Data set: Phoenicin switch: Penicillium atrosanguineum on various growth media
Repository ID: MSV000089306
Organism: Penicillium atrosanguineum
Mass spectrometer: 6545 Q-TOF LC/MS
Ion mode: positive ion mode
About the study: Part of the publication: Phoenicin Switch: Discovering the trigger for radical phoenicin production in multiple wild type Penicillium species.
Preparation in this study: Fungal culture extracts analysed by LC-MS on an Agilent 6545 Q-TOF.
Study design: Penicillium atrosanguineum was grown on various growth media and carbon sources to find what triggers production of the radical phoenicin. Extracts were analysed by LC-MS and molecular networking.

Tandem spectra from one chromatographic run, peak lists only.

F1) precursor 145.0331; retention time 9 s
STRONG (> 25 %) at m/z 104.0090.
MEDIUM (5–25 %) at m/z 62.9817 96.9604.
WEAK (≤ 5 %) at m/z 55.9342 102.9477 127.0382.

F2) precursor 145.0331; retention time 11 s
STRONG (> 25 %) at m/z 104.0087.
MEDIUM (5–25 %) at m/z 62.9818 96.9607.
WEAK (≤ 5 %) at m/z 55.9347 62.9293.

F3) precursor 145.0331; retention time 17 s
STRONG (> 25 %) at m/z 104.0091.
MEDIUM (5–25 %) at m/z 62.9818 96.9605 99.0440.
WEAK (≤ 5 %) at m/z 55.9332 73.9456.

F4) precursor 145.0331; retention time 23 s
STRONG (> 25 %) at m/z 96.9606 104.0084.
MEDIUM (5–25 %) at m/z 62.9816.
WEAK (≤ 5 %) at m/z 72.9379 85.0293.

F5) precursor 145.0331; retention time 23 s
STRONG (> 25 %) at m/z 62.9819 104.0091.
MEDIUM (5–25 %) at m/z 55.9336 71.0498.
WEAK (≤ 5 %) at m/z 43.0169.

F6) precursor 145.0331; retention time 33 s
STRONG (> 25 %) at m/z 62.9816 104.0088.
MEDIUM (5–25 %) at m/z 55.9351 58.0647 92.9992 96.9602.
WEAK (≤ 5 %) at m/z 75.0651.

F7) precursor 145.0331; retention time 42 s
STRONG (> 25 %) at m/z 62.9817 104.0089.
MEDIUM (5–25 %) at m/z 96.9613.

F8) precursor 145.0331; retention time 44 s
STRONG (> 25 %) at m/z 62.9818 104.0091.
MEDIUM (5–25 %) at m/z 55.9334.
WEAK (≤ 5 %) at m/z 58.9321 60.9844 84.9393.

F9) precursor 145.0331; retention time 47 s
STRONG (> 25 %) at m/z 62.9817 104.0091.
MEDIUM (5–25 %) at m/z 55.9331 60.9870.
WEAK (≤ 5 %) at m/z 67.0016 96.9601 102.0449.

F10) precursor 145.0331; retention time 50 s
STRONG (> 25 %) at m/z 104.0093.
MEDIUM (5–25 %) at m/z 62.9822 85.9458 96.9607.
WEAK (≤ 5 %) at m/z 94.9633 145.0356.

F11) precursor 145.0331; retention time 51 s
STRONG (> 25 %) at m/z 104.0084.
MEDIUM (5–25 %) at m/z 55.9339 62.9816 96.9607.
WEAK (≤ 5 %) at m/z 81.0698.

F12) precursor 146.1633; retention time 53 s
STRONG (> 25 %) at m/z 72.0806.
MEDIUM (5–25 %) at m/z 58.0649 84.0810 112.1117.

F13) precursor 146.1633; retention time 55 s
STRONG (> 25 %) at m/z 72.0807.
MEDIUM (5–25 %) at m/z 58.0650 84.0811 112.1125.

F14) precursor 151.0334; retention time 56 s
STRONG (> 25 %) at m/z 66.0184 68.9822 110.0086.

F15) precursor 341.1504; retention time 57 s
STRONG (> 25 %) at m/z 162.0756 180.0868 341.1549.
MEDIUM (5–25 %) at m/z 126.0547 306.1166 323.1445.
WEAK (≤ 5 %) at m/z 72.0441 96.0436 144.0648 324.1277.

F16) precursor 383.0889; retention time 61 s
STRONG (> 25 %) at m/z 40.9606.
MEDIUM (5–25 %) at m/z 324.1676.

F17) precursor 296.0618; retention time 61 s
STRONG (> 25 %) at m/z 104.1072 236.9929.
MEDIUM (5–25 %) at m/z 86.0966.

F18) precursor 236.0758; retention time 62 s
STRONG (> 25 %) at m/z 149.0120 236.0794.
MEDIUM (5–25 %) at m/z 177.0668 192.0903.
WEAK (≤ 5 %) at m/z 162.0429.

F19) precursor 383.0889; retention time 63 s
STRONG (> 25 %) at m/z 40.9606.
MEDIUM (5–25 %) at m/z 88.0378 122.0702 297.0672.

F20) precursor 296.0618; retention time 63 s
STRONG (> 25 %) at m/z 104.1068 236.9918 296.0656.
WEAK (≤ 5 %) at m/z 86.0965.

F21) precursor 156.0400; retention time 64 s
STRONG (> 25 %) at m/z 112.0520 156.0425.

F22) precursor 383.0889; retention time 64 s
STRONG (> 25 %) at m/z 40.9606.
MEDIUM (5–25 %) at m/z 141.1043 365.2175.
WEAK (≤ 5 %) at m/z 168.0602.

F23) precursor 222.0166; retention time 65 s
STRONG (> 25 %) at m/z 222.0199.
MEDIUM (5–25 %) at m/z 104.1074 105.1108 162.9466.
WEAK (≤ 5 %) at m/z 86.0966.

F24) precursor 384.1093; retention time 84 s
STRONG (> 25 %) at m/z 136.0613 162.0772 188.0564 192.0514 252.0725.
MEDIUM (5–25 %) at m/z 57.0331 148.0612 206.0675 234.0615.
WEAK (≤ 5 %) at m/z 55.0172 119.0350 121.0497.

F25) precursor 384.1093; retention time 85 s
STRONG (> 25 %) at m/z 136.0615 162.0776 188.0567 192.0517 252.0728.
MEDIUM (5–25 %) at m/z 148.0610 206.0677 234.0621.
WEAK (≤ 5 %) at m/z 55.0173 57.0333 119.0349 121.0504 216.0511.

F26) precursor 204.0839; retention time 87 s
STRONG (> 25 %) at m/z 138.0548.
MEDIUM (5–25 %) at m/z 96.0440 126.0548 144.0647 168.0648 186.0764 204.0878.
WEAK (≤ 5 %) at m/z 84.0448 86.0974 87.1000 98.0594 109.0285.

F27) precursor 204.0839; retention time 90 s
STRONG (> 25 %) at m/z 138.0547.
MEDIUM (5–25 %) at m/z 98.0594 126.0545 144.0655 168.0653 186.0760.
WEAK (≤ 5 %) at m/z 84.0443 96.0438 109.0281 204.0876.

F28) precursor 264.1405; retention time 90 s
STRONG (> 25 %) at m/z 126.0550 138.0549 168.0651 186.0763 204.0867.
MEDIUM (5–25 %) at m/z 144.0655.

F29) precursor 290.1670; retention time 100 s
STRONG (> 25 %) at m/z 131.0816 132.1017 159.0762.
MEDIUM (5–25 %) at m/z 86.0964 203.1386 272.1610.
WEAK (≤ 5 %) at m/z 290.1708.

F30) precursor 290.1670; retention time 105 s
STRONG (> 25 %) at m/z 131.0817 132.1017 159.0764.
MEDIUM (5–25 %) at m/z 86.0965 203.1392 290.1708.
WEAK (≤ 5 %) at m/z 219.1355 272.1599.

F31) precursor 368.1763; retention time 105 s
STRONG (> 25 %) at m/z 159.1128 182.0811 187.1076.
MEDIUM (5–25 %) at m/z 368.1807.
WEAK (≤ 5 %) at m/z 136.0754 165.0544 249.1255.

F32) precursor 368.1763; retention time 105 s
STRONG (> 25 %) at m/z 159.1130.
MEDIUM (5–25 %) at m/z 72.0804 136.0756 165.0544 182.0817 187.1068.
WEAK (≤ 5 %) at m/z 60.0435 87.0549.

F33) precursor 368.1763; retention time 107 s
STRONG (> 25 %) at m/z 159.1128 182.0812 187.1075.
WEAK (≤ 5 %) at m/z 136.0758 165.0540.

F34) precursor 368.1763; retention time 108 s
STRONG (> 25 %) at m/z 159.1131 182.0810 187.1074.
MEDIUM (5–25 %) at m/z 368.1804.

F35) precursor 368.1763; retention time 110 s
STRONG (> 25 %) at m/z 159.1131 182.0811 187.1075.
MEDIUM (5–25 %) at m/z 368.1817.
WEAK (≤ 5 %) at m/z 350.1722.

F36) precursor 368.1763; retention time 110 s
STRONG (> 25 %) at m/z 159.1129.
MEDIUM (5–25 %) at m/z 72.0804 136.0753 165.0552 182.0807 187.1067.
WEAK (≤ 5 %) at m/z 114.0911.

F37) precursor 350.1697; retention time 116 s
STRONG (> 25 %) at m/z 173.1288 201.1230 251.1058.
MEDIUM (5–25 %) at m/z 72.0807 150.0582 332.1637 350.1740.
WEAK (≤ 5 %) at m/z 74.0596 104.0519 128.1080 183.1139.

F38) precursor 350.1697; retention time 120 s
STRONG (> 25 %) at m/z 173.1284 201.1233 251.1057.
MEDIUM (5–25 %) at m/z 72.0807 150.0577 332.1638 350.1741.
WEAK (≤ 5 %) at m/z 74.0588 104.0523 128.1066.

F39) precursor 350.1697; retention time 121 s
STRONG (> 25 %) at m/z 173.1286 201.1231 251.1047.
MEDIUM (5–25 %) at m/z 72.0800 128.1069 150.0579 332.1624 350.1738.
WEAK (≤ 5 %) at m/z 104.0517 183.1133 261.0865.

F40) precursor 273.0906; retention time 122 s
STRONG (> 25 %) at m/z 70.0656 84.0434 273.0945.
MEDIUM (5–25 %) at m/z 86.0995 104.0587 114.0908 121.0639 128.0724 130.0082 133.0304 136.0067 147.0871 161.0113 165.1023 174.0395 179.0591 181.1043 226.1678.
WEAK (≤ 5 %) at m/z 118.0264 184.0793 245.0608.
